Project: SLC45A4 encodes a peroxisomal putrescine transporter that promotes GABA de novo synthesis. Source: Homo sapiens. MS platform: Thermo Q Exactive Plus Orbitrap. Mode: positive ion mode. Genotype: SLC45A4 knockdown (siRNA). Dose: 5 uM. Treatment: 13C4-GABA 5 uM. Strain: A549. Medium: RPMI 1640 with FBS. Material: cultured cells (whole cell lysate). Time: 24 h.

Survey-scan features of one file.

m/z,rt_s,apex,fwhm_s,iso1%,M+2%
89.108,102,5.5e4,39,-,-
98.072,102,3.5e4,26,-,-
156.149,102,3.7e4,17,-,-
724.526,103,7.6e4,7,40,-
730.537,103,6.3e4,8,48,-
785.586,103,4.3e4,6,-,-
718.571,103,4.2e4,9,-,-
132.065,103,3.8e4,28,-,-
769.554,103,3.6e4,4,-,-
718.536,103,3.6e4,4,-,-
747.570,103,3.4e4,5,-,-
774.599,103,3.3e4,2,-,-
747.606,103,3.0e4,5,-,-
766.534,103,3.0e4,4,-,-
149.013,103,2.2e5,33,-,-
759.571,103,1.2e5,7,-,-
151.011,103,9.9e4,32,-,-
87.092,103,8.4e4,34,-,-
811.602,103,3.7e4,7,-,-
287.220,103,3.2e4,25,-,-
806.567,103,3.1e4,4,-,-
704.521,103,5.1e4,6,-,-
744.551,103,4.7e4,8,-,-
809.585,103,4.7e4,8,-,-
780.550,103,4.4e4,10,-,-
707.540,104,5.7e4,7,-,-
744.587,104,3.7e4,5,-,-
768.586,104,3.5e4,5,-,-
239.944,104,3.8e4,7,-,-
445.383,104,3.6e4,26,-,-
239.018,105,3.7e4,19,-,-
320.896,106,4.2e4,26,-,-
619.881,107,3.4e4,8,-,-
569.936,108,5.3e4,13,-,-
279.919,108,5.8e4,32,-,-
552.909,109,9.0e4,13,-,-
571.931,109,2.8e5,14,23,-
537.878,109,1.8e5,12,18,-
578.904,109,8.7e4,12,-,-
423.944,109,4.2e4,19,-,-
238.937,109,4.1e4,28,-,-
535.882,109,3.7e4,12,-,-
341.941,109,3.6e4,14,-,-
197.960,110,3.9e4,20,-,-
132.089,111,3.0e4,19,-,-
286.948,111,4.5e4,31,-,-
347.958,111,5.4e4,29,-,-
200.034,112,4.3e4,12,-,-
247.968,112,3.9e4,33,-,-
147.993,112,3.3e4,16,-,-
129.018,113,3.2e4,13,-,-
262.113,113,4.2e4,29,-,-
245.971,114,6.6e4,42,-,-
189.970,114,5.8e4,16,-,-
265.955,114,1.7e5,20,-,-
305.948,115,4.4e4,17,-,-
382.968,115,4.2e4,21,-,-
250.177,118,3.6e4,16,-,-
178.035,118,3.3e4,13,-,-
80.948,118,3.1e4,15,-,-
157.049,119,8.0e4,24,-,-
315.122,120,1.5e5,24,-,-
251.046,120,5.0e4,19,-,-
264.253,120,1.1e5,21,-,-
162.907,120,9.0e4,16,-,-
460.268,120,3.4e4,10,-,-
232.936,120,3.2e4,8,-,-
155.154,120,3.0e4,11,-,-
229.068,121,4.2e4,17,-,-
181.169,121,3.7e4,13,-,-
89.060,121,3.5e4,17,-,-
80.050,121,3.1e4,18,-,-
209.153,121,4.7e4,16,-,-
268.930,121,4.7e4,10,-,-
165.091,121,4.3e4,20,-,-
196.118,121,3.8e4,14,-,-
192.944,121,1.3e5,7,-,-
203.091,121,6.8e4,28,-,-
277.921,121,5.2e4,5,-,-
262.164,121,5.2e4,19,-,-
560.192,121,4.9e4,11,-,-
464.234,121,4.2e4,13,-,-
105.034,122,9.2e4,23,-,-
252.180,122,7.4e4,15,-,-
333.152,122,6.0e4,20,-,-
312.931,122,3.3e4,5,-,-
224.979,122,1.8e5,18,-,-
436.341,122,1.6e5,16,31,-
234.133,122,1.4e5,28,-,-
329.243,122,1.1e5,13,-,-
256.154,122,8.0e4,91,-,-
101.108,122,7.4e4,55,-,-
198.185,122,7.3e4,28,-,-
268.980,122,5.1e4,7,-,-
194.154,122,4.8e4,11,-,-
181.133,122,4.2e4,13,-,-
266.174,122,4.1e4,19,-,-
257.099,122,3.8e4,16,-,-
266.005,122,3.7e4,13,-,-
282.894,122,3.7e4,8,-,-
417.376,122,3.5e4,12,-,-
316.125,122,3.3e4,13,-,-
97.076,122,3.2e4,20,-,-
142.086,122,3.0e4,3,-,-
149.059,123,2.4e5,23,-,-
381.253,123,1.1e5,25,-,-
247.884,123,6.9e4,9,-,-
110.060,123,6.3e4,5,-,-
292.284,123,6.0e4,18,-,-
249.206,123,5.6e4,13,-,-
227.953,123,5.0e4,5,-,-
125.107,123,4.2e4,11,-,-
157.133,123,3.9e4,18,-,-
247.154,123,3.7e4,16,-,-
180.102,123,3.4e4,6,-,-
148.993,123,3.2e4,9,-,-
224.164,123,3.1e4,2,-,-
107.071,123,3.1e4,10,-,-
115.123,123,2.8e5,33,-,-
225.029,123,2.6e5,9,-,-
163.133,123,1.9e5,15,-,-
203.995,123,1.8e5,30,-,-
224.186,123,1.6e5,15,-,-
157.083,123,1.5e5,6,-,-
192.138,123,1.4e5,16,-,-
371.315,123,1.2e5,89,-,-
273.253,123,1.0e5,10,-,-
124.076,123,9.9e4,10,-,-
259.154,123,9.2e4,20,-,-
147.080,123,9.1e4,21,-,-
247.226,123,8.3e4,229,-,-
205.998,123,8.1e4,19,-,-
338.341,123,7.4e4,12,-,-
118.065,123,5.8e4,22,-,-
252.216,123,5.7e4,5,-,-
99.092,123,5.5e4,36,-,-
214.983,123,5.5e4,3,-,-
208.934,123,5.1e4,3,-,-
169.002,123,4.5e4,3,-,-
168.025,123,4.5e4,8,-,-
142.976,123,4.0e4,10,-,-
236.185,123,3.9e4,7,-,-
294.191,123,3.9e4,7,-,-
294.206,123,3.9e4,14,-,-
202.013,123,3.5e4,9,-,-
122.547,123,3.5e4,4,-,-
209.052,123,3.5e4,6,-,-
180.138,123,3.4e4,23,-,-
172.169,123,3.3e4,11,-,-
112.979,123,3.0e4,4,-,-
163.968,123,1.9e5,36,-,-
117.102,123,1.8e5,11,-,-
217.107,123,1.7e5,19,-,-
296.243,123,1.4e5,8,-,-
416.373,123,1.1e5,16,-,-
165.965,123,1.1e5,31,-,-
117.091,123,9.9e4,13,-,-
205.993,123,7.5e4,91,-,-
194.997,123,6.6e4,3,-,-
316.320,123,6.0e4,6,-,-
168.102,123,5.7e4,11,-,-
324.216,123,5.6e4,14,-,-
240.144,123,3.9e4,13,-,-
200.164,123,3.7e4,15,-,-
225.196,123,3.6e4,19,-,-
84.064,123,3.3e4,16,-,-
332.149,124,2.8e5,27,-,-
308.279,124,2.2e5,32,-,-
193.002,124,1.8e5,3,-,-
336.310,124,1.3e5,15,-,-
135.101,124,1.1e5,10,-,-
101.060,124,8.2e4,16,-,-
291.252,124,7.9e4,17,-,-
278.131,124,7.2e4,23,-,-
266.196,124,5.8e4,14,-,-
128.107,124,5.6e4,14,-,-
182.138,124,5.4e4,6,-,-
296.206,124,5.2e4,15,-,-
312.201,124,5.2e4,2,-,-
209.026,124,5.0e4,13,-,-
178.986,124,4.9e4,3,-,-
302.196,124,4.5e4,22,-,-
204.102,124,3.8e4,12,-,-
246.170,124,3.7e4,12,-,-
399.250,124,1.2e5,20,-,-
165.112,124,1.1e5,10,-,-
388.341,124,1.0e5,24,-,-
208.169,124,9.8e4,10,-,-
324.274,124,9.7e4,8,-,-
191.128,124,8.8e4,13,-,-
352.305,124,7.6e4,12,-,-
306.263,124,7.5e4,12,-,-
368.264,124,7.4e4,14,-,-
182.117,124,6.3e4,30,-,-
367.237,124,5.6e4,16,-,-
279.101,124,5.6e4,39,-,-
183.078,124,5.4e4,10,-,-
190.050,124,5.0e4,35,-,-
355.259,124,4.1e4,4,-,-
284.170,124,4.0e4,4,-,-
